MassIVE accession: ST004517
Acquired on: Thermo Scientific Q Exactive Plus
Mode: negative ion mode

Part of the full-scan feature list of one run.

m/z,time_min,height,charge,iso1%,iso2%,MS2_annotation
400.2705,13.09,2.0e6,1,22,-,C21H38NO6-
553.1432,13.09,1.5e6,-,-,-,
476.2782,13.10,2.1e7,1,26,4,
981.5445,13.10,1.9e6,1,52,19,
391.2853,13.11,9.0e6,1,26,4,
699.3805,13.11,1.3e6,1,34,9,
533.1203,13.12,5.2e6,1,18,2,
295.2279,13.15,2.0e6,1,18,-,
452.2780,13.17,5.1e6,1,23,4,
767.4441,13.17,3.2e6,1,46,12,
422.2677,13.17,2.7e6,1,21,3,C20H41NO6P-
265.1479,13.19,3.3e6,1,12,4,
540.3305,13.20,1.1e7,1,28,5,
481.3533,13.20,4.0e6,1,33,5,
597.1325,13.20,3.2e6,1,20,3,
595.2886,13.20,2.7e6,1,31,7,
309.1530,13.20,1.5e6,1,19,-,
499.3098,13.22,1.8e6,1,30,4,
295.2278,13.25,3.0e7,1,19,2,
363.2154,13.25,1.4e6,1,20,-,C19H32NaO5-
699.3804,13.25,1.2e7,1,35,9,
661.1449,13.25,2.2e6,-,-,-,
738.3915,13.25,1.7e6,1,41,10,
112.9855,13.27,2.7e6,-,-,-,
725.3959,13.29,5.0e6,1,37,9,
452.2780,13.30,5.3e7,1,23,4,
520.2655,13.30,1.9e6,1,23,-,
905.6159,13.30,1.7e6,1,49,-,
112.9855,13.31,2.2e6,-,-,-,
725.1574,13.31,1.3e6,1,24,-,
271.2279,13.32,3.1e6,1,17,-,C16H31O3-
533.1204,13.32,1.4e6,1,18,3,
540.3305,13.33,6.8e7,1,28,5,
1035.7028,13.33,4.1e6,1,54,20,
448.2832,13.33,2.0e6,1,25,3,C22H43NO6P-
597.1326,13.34,4.5e6,1,21,3,
579.3415,13.34,1.5e6,1,29,7,
636.1433,13.34,1.4e6,1,22,-,
295.2279,13.36,2.1e7,1,19,2,
496.2682,13.36,2.8e6,1,21,4,LPS 16:0; C22H44NO9P [M-H]-
571.2888,13.36,1.8e6,1,26,5,LPI 16:0; C25H49O12P [M-H]-
790.5832,13.36,1.5e6,1,50,13,
661.1449,13.39,4.5e6,1,22,3,
566.3462,13.39,2.1e6,1,31,6,LPC 18:1; C26H52NO7P [M+HCOO]-
700.1559,13.39,1.7e6,1,25,5,
297.1133,13.40,4.1e6,1,18,2,C18H17O4-
112.9856,13.40,2.9e6,-,-,-,
725.3962,13.43,6.6e6,1,38,10,
112.9855,13.46,2.9e6,-,-,-,
725.1574,13.46,1.9e6,1,24,-,
478.2937,13.47,1.4e7,1,26,4,
233.1547,13.47,4.9e6,1,16,-,
271.2278,13.47,4.3e6,1,17,-,
436.2832,13.50,1.2e7,1,23,-,C21H43NO6P-
438.2998,13.50,1.8e6,1,23,4,
789.1928,13.50,1.7e6,1,29,4,
566.3463,13.51,2.2e7,1,29,6,
526.3514,13.56,2.8e6,1,28,5,C25H53NO8P-
297.2435,13.58,2.5e7,1,19,2,
365.2309,13.58,1.6e6,1,22,-,C19H34NaO5-
285.2436,13.63,1.3e6,1,18,-,
571.2888,13.65,3.0e7,1,28,6,
537.3283,13.71,1.5e6,1,28,21,
462.2991,13.72,3.8e6,1,24,2,
347.1714,13.86,1.2e7,1,22,6,C16H27O8-
112.9856,13.86,3.8e6,-,-,-,
250.1449,13.86,3.5e6,1,15,-,
450.2989,13.86,1.7e6,1,23,-,
386.1823,13.86,1.6e6,1,23,6,
537.3280,13.86,1.4e6,1,32,5,
480.3094,13.87,2.6e6,1,26,5,
507.2727,13.90,1.9e6,1,27,5,
568.3618,13.93,1.9e6,1,31,5,
299.2590,13.93,1.4e8,1,20,2,
599.5255,13.93,4.1e6,1,44,10,C36H71O6-
367.2464,13.93,3.1e6,1,21,3,
335.2359,13.93,1.7e6,1,18,33,
621.5072,13.93,1.6e6,1,40,8,C36H70NaO6-
478.2936,13.95,5.7e6,1,26,3,LPE 18:1; C23H46NO7P [M-H]-
386.2911,13.95,4.4e6,1,25,4,C21H40NO5-
727.4118,13.95,2.7e6,1,37,10,
84.0090,13.95,1.6e6,-,-,-,
345.2646,13.95,1.5e6,1,23,-,
116.9284,13.95,1.4e6,-,-,-,
100.9335,13.95,1.3e6,-,-,-,
425.3021,13.96,1.4e6,1,29,5,
368.2803,14.02,2.8e7,1,23,3,
480.3092,14.02,2.0e7,1,26,4,
407.2912,14.02,4.2e6,1,25,3,
358.2518,14.02,1.8e6,1,18,27,
311.1686,14.05,1.5e6,1,18,2,
568.3616,14.10,1.9e7,1,31,6,
112.9855,14.19,3.2e6,-,-,-,
305.1757,14.20,5.8e6,1,20,2,C18H25O4-
84.0090,14.21,1.5e6,-,-,-,
464.3144,14.28,4.6e6,1,24,4,
524.2993,14.30,2.9e6,1,26,5,LPS 18:0; C24H48NO9P [M-H]-
271.2279,14.43,3.0e6,1,18,1,C16H31O3-
621.5207,14.45,3.1e6,1,41,9,
582.5101,14.49,5.1e6,1,40,-,C35H68NO5-
84.0089,14.50,1.8e6,1,4,-,
327.2329,14.51,1.4e6,1,23,2,C22H31O2-
370.2962,14.55,4.6e6,1,22,3,
339.2327,14.59,8.9e6,1,25,3,
84.0090,14.63,1.7e6,1,4,-,
483.2726,14.64,3.6e6,1,25,-,LPG 16:0; C22H45O9P [M-H]-
481.2991,14.67,3.1e6,1,31,4,C27H45O5S-
100.9335,14.67,1.4e6,-,-,-,
84.0090,14.68,1.9e6,-,-,-,
84.0091,14.69,1.8e6,-,-,-,
115.9206,14.77,2.5e6,-,-,-,
144.9234,14.80,1.5e6,1,1,3,
293.1792,14.84,1.6e6,1,15,5,
106.0410,14.90,1.8e6,1,5,-,
84.0090,14.95,2.4e6,1,4,1,
112.9855,14.96,3.9e6,1,2,-,
84.0090,14.96,2.6e6,1,3,1,
124.0015,14.96,1.5e6,1,2,-,
84.0090,15.11,1.4e6,-,-,-,
106.0409,15.12,1.5e6,-,-,-,
112.9855,15.14,3.6e6,-,-,-,
106.0409,15.21,1.5e6,-,-,-,
115.9206,15.24,2.8e6,-,-,-,
100.9335,15.24,1.9e6,-,-,-,
144.9233,15.24,1.4e6,1,1,1,
112.9855,15.28,3.3e6,-,-,-,
84.0090,15.31,1.9e6,1,4,-,
84.0090,15.39,1.7e6,-,-,-,
84.0090,15.41,1.7e6,-,-,-,
112.9855,15.43,2.6e6,-,-,-,
84.0090,15.45,1.5e6,-,-,-,
84.0090,15.47,1.6e6,-,-,-,
112.9855,15.49,2.4e6,-,-,-,
84.0090,15.49,1.7e6,-,-,-,
84.0090,15.59,1.7e6,-,-,-,
84.0090,15.68,1.5e6,1,4,-,
106.0409,15.69,1.3e6,-,-,-,
84.0090,15.72,1.5e6,-,-,-,
112.9855,15.77,1.6e6,-,-,-,
84.0090,15.81,1.5e6,-,-,-,
106.0410,15.84,1.4e6,1,5,-,
84.0090,15.85,1.6e6,1,5,-,
112.9855,15.87,1.7e6,-,-,-,
84.0090,15.90,3.9e6,1,4,-,
169.0254,15.90,1.4e6,1,7,1,
84.0090,15.98,1.6e6,-,-,-,
84.0090,16.01,1.6e6,-,-,-,
106.0409,16.02,2.0e6,1,5,-,
84.0090,16.06,1.5e6,-,-,-,
115.9206,16.08,1.5e6,1,0,3,
465.3039,16.09,2.0e6,1,30,3,
84.0090,16.18,1.7e6,-,-,-,
84.0090,16.23,1.5e6,1,4,-,
106.0410,16.33,1.3e6,1,5,-,
84.0090,16.34,1.5e6,1,3,-,
84.0090,16.38,1.4e6,-,-,-,
106.0410,16.47,1.4e6,-,-,-,
84.0090,16.55,2.7e6,1,4,-,
106.0409,16.55,2.1e6,1,5,-,
84.0091,16.58,2.0e6,-,-,-,
84.0090,16.61,3.9e6,1,4,1,
169.0254,16.61,1.4e6,1,7,1,
84.0090,16.63,3.0e6,-,-,-,
84.0090,16.66,1.8e6,-,-,-,
84.0090,16.71,1.8e6,1,4,-,
84.0090,16.76,1.5e6,-,-,-,
106.0409,16.84,1.6e6,1,5,-,
84.0090,16.84,1.4e6,1,4,-,
112.9855,16.89,1.8e6,-,-,-,
106.0409,16.91,1.3e6,-,-,-,
106.0410,17.00,1.8e6,-,-,-,
84.0090,17.00,1.4e6,-,-,-,
84.0090,17.02,1.3e6,-,-,-,
106.0410,17.11,1.8e6,1,5,-,
112.9855,17.18,2.8e6,-,-,-,
84.0090,17.20,1.4e6,1,3,-,
106.0409,17.24,1.6e6,1,5,-,
112.9855,17.36,2.8e6,-,-,-,
124.0015,17.42,1.7e6,-,-,-,
112.9855,17.47,2.7e6,-,-,-,
653.5469,17.50,1.4e6,1,43,10,
112.9855,17.51,3.0e6,-,-,-,
106.0409,17.58,2.1e6,1,6,-,
106.0410,17.62,2.1e6,1,5,-,
106.0410,17.70,1.8e6,1,5,-,
106.0409,17.75,1.7e6,1,5,-,
112.9855,17.76,4.1e6,-,-,-,
106.0409,17.86,2.8e6,1,5,-,
106.0410,17.94,1.3e6,-,-,-,
100.9335,17.98,2.0e6,-,-,-,
100.9335,18.01,2.2e7,-,-,-,
115.9206,18.01,1.1e7,-,-,-,
144.9234,18.01,1.1e7,1,1,1,
101.9337,18.01,2.5e6,1,5,-,
183.9344,18.01,2.2e6,1,2,1,
99.9258,18.01,1.7e6,1,9,2,
116.9208,18.01,1.3e6,1,6,-,
112.9856,18.02,7.6e7,1,2,-,
146.9660,18.02,3.0e6,-,-,-,
129.9758,18.02,1.4e6,-,-,-,
